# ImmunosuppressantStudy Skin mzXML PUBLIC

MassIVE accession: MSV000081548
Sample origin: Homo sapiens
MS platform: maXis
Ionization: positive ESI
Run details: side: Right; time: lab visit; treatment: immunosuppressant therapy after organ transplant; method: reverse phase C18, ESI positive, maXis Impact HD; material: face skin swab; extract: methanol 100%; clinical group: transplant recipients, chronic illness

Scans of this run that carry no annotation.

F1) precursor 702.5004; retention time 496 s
(125.0941 | 8);
(133.0847 | 15);
(209.0820 | 8);
(227.1290 | 11);
(283.2262 | 7);
(283.2620 | 20);
(311.2955 | 19);
(312.2947 | 10);
(339.3244 | 100);
(340.3284 | 21);
(418.2296 | 7);
(421.2464 | 11);
(497.3794 | 7);
(699.4728 | 9)

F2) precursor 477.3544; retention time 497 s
(97.0655 | 6);
(111.0794 | 6);
(137.0662 | 6);
(144.0773 | 6);
(155.0520 | 6);
(179.1095 | 6);
(187.1479 | 6);
(193.0981 | 5);
(250.0716 | 8);
(305.1256 | 6);
(361.1887 | 6);
(362.1980 | 9);
(363.2033 | 7);
(477.3525 | 100)

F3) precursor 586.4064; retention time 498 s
(95.0836 | 15);
(140.0826 | 16);
(147.1196 | 15);
(183.0988 | 25);
(247.1289 | 14);
(283.2642 | 23);
(294.1801 | 19);
(331.1585 | 19);
(333.1665 | 100);
(335.2196 | 14);
(339.3262 | 39);
(582.9048 | 55);
(583.4000 | 45);
(583.9068 | 48)

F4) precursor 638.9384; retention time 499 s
(95.0860 | 2);
(97.1017 | 2);
(133.0868 | 6);
(177.1131 | 2);
(283.1711 | 2);
(283.2631 | 2);
(311.2949 | 16);
(312.2970 | 2);
(333.1903 | 2);
(339.3255 | 100);
(340.3282 | 29);
(341.3324 | 3);
(377.2102 | 2);
(421.2433 | 2)

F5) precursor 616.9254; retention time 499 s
(95.0856 | 2);
(133.0867 | 5);
(177.1121 | 3);
(221.1395 | 2);
(295.2989 | 2);
(339.3256 | 100);
(340.3286 | 27);
(341.3314 | 4);
(377.2148 | 3);
(409.3483 | 2);
(421.2395 | 4);
(613.3414 | 3);
(614.4382 | 2);
(614.9377 | 2)

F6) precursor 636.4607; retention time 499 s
(117.0923 | 4);
(133.0857 | 11);
(177.1104 | 4);
(211.0932 | 5);
(283.2628 | 5);
(311.2935 | 15);
(312.2967 | 5);
(312.3257 | 5);
(339.3257 | 100);
(340.3290 | 30);
(341.3321 | 5);
(421.2433 | 6);
(633.4294 | 8);
(634.4386 | 10)

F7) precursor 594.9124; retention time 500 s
(89.0605 | 2);
(95.0875 | 2);
(133.0861 | 2);
(177.1129 | 3);
(221.1401 | 1);
(311.2947 | 6);
(312.2963 | 2);
(339.3259 | 100);
(340.3290 | 29);
(341.3312 | 3);
(377.2164 | 3);
(421.2402 | 2);
(569.3086 | 1);
(591.4153 | 2)

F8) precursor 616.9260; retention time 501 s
(89.0577 | 5);
(133.0853 | 6);
(317.1754 | 4);
(333.1685 | 9);
(334.1717 | 5);
(335.1818 | 4);
(339.3257 | 100);
(340.3284 | 25);
(341.3348 | 4);
(361.2053 | 6);
(428.3503 | 4);
(582.9119 | 4);
(614.4435 | 11);
(614.9401 | 8)

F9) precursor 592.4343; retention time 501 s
(89.0601 | 5);
(131.0707 | 2);
(133.0879 | 5);
(177.1123 | 5);
(283.2630 | 2);
(311.2950 | 4);
(333.1751 | 2);
(339.3256 | 100);
(340.3291 | 23);
(341.3327 | 4);
(377.2136 | 3);
(421.2454 | 3);
(589.4062 | 18);
(590.4092 | 16)

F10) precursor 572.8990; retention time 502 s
(89.0601 | 3);
(117.0916 | 2);
(133.0861 | 3);
(173.1555 | 2);
(177.1124 | 4);
(311.2193 | 2);
(317.1736 | 2);
(339.3251 | 100);
(340.3281 | 25);
(341.3334 | 4);
(371.2405 | 2);
(377.2160 | 2);
(421.2409 | 2);
(525.2878 | 3)

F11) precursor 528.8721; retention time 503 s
(95.0830 | 2);
(97.1015 | 3);
(109.1014 | 3);
(133.0876 | 3);
(167.1076 | 2);
(177.1122 | 4);
(339.3252 | 100);
(340.3281 | 28);
(341.3308 | 6);
(377.2084 | 4);
(421.2358 | 2);
(481.2612 | 3);
(525.2900 | 2);
(527.3378 | 2)

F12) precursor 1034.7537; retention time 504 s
(89.0591 | 2);
(131.0698 | 3);
(133.0864 | 10);
(177.1128 | 7);
(221.1393 | 3);
(309.1886 | 2);
(311.2936 | 2);
(339.3250 | 100);
(340.3286 | 23);
(341.3326 | 3);
(383.3507 | 3);
(1017.7266 | 2);
(1018.7313 | 2);
(1034.7535 | 13)
